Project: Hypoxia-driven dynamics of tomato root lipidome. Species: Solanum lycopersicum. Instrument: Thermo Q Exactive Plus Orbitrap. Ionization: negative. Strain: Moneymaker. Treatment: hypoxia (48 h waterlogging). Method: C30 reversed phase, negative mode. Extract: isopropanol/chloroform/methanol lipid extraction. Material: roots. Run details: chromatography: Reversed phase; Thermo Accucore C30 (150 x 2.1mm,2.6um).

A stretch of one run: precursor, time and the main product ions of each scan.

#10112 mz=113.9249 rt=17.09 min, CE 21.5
| mass | rel. int. |
| :-: | :-: |
| 59.049 | 1 |
| 68.994 | 42 |
| 69.998 | 38 |
| 71.050 | 3 |
| 71.054 | 1 |
| 97.930 | 13 |
| 105.014 | 1 |
| 113.925 | 100 |

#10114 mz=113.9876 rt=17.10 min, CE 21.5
| mass | rel. int. |
| :-: | :-: |
| 59.049 | 3 |
| 68.994 | 100 |
| 69.998 | 95 |
| 70.028 | 3 |
| 97.930 | 28 |
| 113.988 | 17 |

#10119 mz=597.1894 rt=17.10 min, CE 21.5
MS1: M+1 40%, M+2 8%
| mass | rel. int. |
| :-: | :-: |
| 100.932 | 16 |
| 104.951 | 3 |
| 112.984 | 14 |
| 115.919 | 49 |
| 158.974 | 100 |
| 193.205 | 3 |
| 231.239 | 4 |
| 325.254 | 4 |
| 359.010 | 3 |

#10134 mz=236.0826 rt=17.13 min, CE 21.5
| mass | rel. int. |
| :-: | :-: |
| 57.053 | 9 |
| 91.930 | 27 |
| 103.919 | 13 |
| 145.930 | 10 |
| 174.009 | 36 |
| 176.024 | 93 |
| 178.040 | 100 |
| 184.084 | 8 |
| 203.940 | 11 |
| 236.083 | 34 |

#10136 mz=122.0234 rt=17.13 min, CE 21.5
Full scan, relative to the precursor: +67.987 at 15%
| mass | rel. int. |
| :-: | :-: |
| 94.028 | 38 |
| 95.896 | 6 |
| 122.023 | 100 |

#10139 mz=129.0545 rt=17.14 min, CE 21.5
| mass | rel. int. |
| :-: | :-: |
| 69.945 | 21 |
| 84.984 | 36 |
| 85.028 | 65 |
| 88.952 | 28 |
| 99.924 | 100 |
| 101.022 | 28 |
| 107.118 | 24 |
| 129.055 | 46 |

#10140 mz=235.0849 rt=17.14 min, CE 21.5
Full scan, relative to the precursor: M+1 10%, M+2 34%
| mass | rel. int. |
| :-: | :-: |
| 89.924 | 20 |
| 90.932 | 63 |
| 102.932 | 42 |
| 103.919 | 22 |
| 106.927 | 30 |
| 128.985 | 25 |
| 145.016 | 100 |
| 146.959 | 83 |
| 202.938 | 27 |

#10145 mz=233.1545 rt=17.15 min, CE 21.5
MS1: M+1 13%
| mass | rel. int. |
| :-: | :-: |
| 83.049 | 2 |
| 145.922 | 1 |
| 159.065 | 1 |
| 177.869 | 1 |
| 188.941 | 2 |
| 200.939 | 1 |
| 233.154 | 100 |

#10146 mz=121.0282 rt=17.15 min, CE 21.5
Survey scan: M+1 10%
| mass | rel. int. |
| :-: | :-: |
| 94.028 | 4 |
| 121.028 | 100 |

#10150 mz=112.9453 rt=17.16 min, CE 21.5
| mass | rel. int. |
| :-: | :-: |
| 68.994 | 100 |

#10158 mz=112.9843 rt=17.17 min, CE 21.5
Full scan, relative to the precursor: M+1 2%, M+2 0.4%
| mass | rel. int. |
| :-: | :-: |
| 68.994 | 100 |
| 112.984 | 10 |

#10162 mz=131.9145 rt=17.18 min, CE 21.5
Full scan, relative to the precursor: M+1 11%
| mass | rel. int. |
| :-: | :-: |
| 99.924 | 6 |
| 100.932 | 6 |
| 115.919 | 100 |

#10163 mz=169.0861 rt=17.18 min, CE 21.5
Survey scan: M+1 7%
| mass | rel. int. |
| :-: | :-: |
| 71.049 | 9 |
| 97.064 | 9 |
| 125.059 | 7 |
| 125.096 | 100 |
| 169.086 | 51 |

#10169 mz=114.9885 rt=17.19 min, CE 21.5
| mass | rel. int. |
| :-: | :-: |
| 68.994 | 18 |
| 97.930 | 13 |
| 99.924 | 100 |

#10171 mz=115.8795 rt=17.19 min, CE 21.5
| mass | rel. int. |
| :-: | :-: |
| 99.924 | 100 |
| 115.877 | 6 |

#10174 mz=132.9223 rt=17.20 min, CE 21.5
| mass | rel. int. |
| :-: | :-: |
| 100.932 | 9 |
| 115.919 | 100 |
| 116.920 | 4 |
| 132.922 | 19 |

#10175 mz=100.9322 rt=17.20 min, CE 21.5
| mass | rel. int. |
| :-: | :-: |
| 99.924 | 28 |
| 100.898 | 1 |
| 100.925 | 28 |
| 100.932 | 100 |
| 100.963 | 1 |

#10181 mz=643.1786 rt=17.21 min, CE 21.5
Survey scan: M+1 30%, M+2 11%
| mass | rel. int. |
| :-: | :-: |
| 100.932 | 20 |
| 115.919 | 56 |
| 117.875 | 4 |
| 158.974 | 100 |
| 293.027 | 4 |
| 463.917 | 4 |
| 476.086 | 5 |

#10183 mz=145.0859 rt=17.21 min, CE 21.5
| mass | rel. int. |
| :-: | :-: |
| 71.002 | 6 |
| 83.049 | 3 |
| 99.924 | 7 |
| 100.932 | 69 |
| 101.059 | 5 |
| 101.932 | 6 |
| 115.919 | 100 |
| 116.919 | 13 |
| 116.927 | 6 |
| 145.086 | 3 |

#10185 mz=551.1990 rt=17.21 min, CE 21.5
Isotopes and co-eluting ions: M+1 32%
| mass | rel. int. |
| :-: | :-: |
| 60.950 | 3 |
| 68.994 | 12 |
| 112.984 | 100 |
| 124.063 | 3 |
| 129.081 | 2 |
| 134.107 | 3 |
| 384.304 | 3 |
| 384.989 | 3 |

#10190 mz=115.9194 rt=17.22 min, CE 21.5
| mass | rel. int. |
| :-: | :-: |
| 99.924 | 11 |
| 115.919 | 100 |

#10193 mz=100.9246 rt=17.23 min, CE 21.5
| mass | rel. int. |
| :-: | :-: |
| 99.924 | 35 |
| 100.901 | 1 |
| 100.925 | 35 |
| 100.932 | 100 |
| 100.967 | 1 |

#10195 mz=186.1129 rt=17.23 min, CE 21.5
| mass | rel. int. |
| :-: | :-: |
| 81.009 | 2 |
| 99.924 | 3 |
| 101.076 | 2 |
| 102.849 | 2 |
| 125.096 | 55 |
| 140.187 | 3 |
| 142.095 | 3 |
| 142.897 | 13 |
| 158.892 | 25 |
| 169.877 | 3 |
| 186.113 | 100 |

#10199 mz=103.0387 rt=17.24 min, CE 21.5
| mass | rel. int. |
| :-: | :-: |
| 57.033 | 100 |
| 59.049 | 16 |
| 99.925 | 22 |
| 100.925 | 23 |
| 103.039 | 30 |

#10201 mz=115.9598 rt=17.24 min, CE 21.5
| mass | rel. int. |
| :-: | :-: |
| 99.924 | 100 |
| 115.962 | 5 |

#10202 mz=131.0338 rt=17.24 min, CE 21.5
| mass | rel. int. |
| :-: | :-: |
| 85.064 | 9 |
| 87.044 | 34 |
| 98.938 | 6 |
| 99.924 | 36 |
| 112.962 | 4 |
| 113.925 | 100 |
| 131.034 | 14 |

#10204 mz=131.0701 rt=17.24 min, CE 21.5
| mass | rel. int. |
| :-: | :-: |
| 85.065 | 11 |
| 87.044 | 33 |
| 98.937 | 8 |
| 99.924 | 47 |
| 113.023 | 5 |
| 113.925 | 100 |
| 131.070 | 27 |

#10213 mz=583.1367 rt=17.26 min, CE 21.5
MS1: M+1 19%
| mass | rel. int. |
| :-: | :-: |
| 58.069 | 17 |
| 70.894 | 65 |
| 70.898 | 39 |
| 73.026 | 16 |
| 97.051 | 14 |
| 98.948 | 18 |
| 100.932 | 22 |
| 114.908 | 15 |
| 115.919 | 73 |
| 123.138 | 16 |
| 144.923 | 100 |
| 318.138 | 20 |
| 471.717 | 18 |

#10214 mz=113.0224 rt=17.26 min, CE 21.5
| mass | rel. int. |
| :-: | :-: |
| 68.994 | 100 |

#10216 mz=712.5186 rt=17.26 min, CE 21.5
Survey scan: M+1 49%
| mass | rel. int. |
| :-: | :-: |
| 63.003 | 5 |
| 100.932 | 21 |
| 115.920 | 38 |
| 151.016 | 5 |
| 158.975 | 100 |
| 216.128 | 5 |
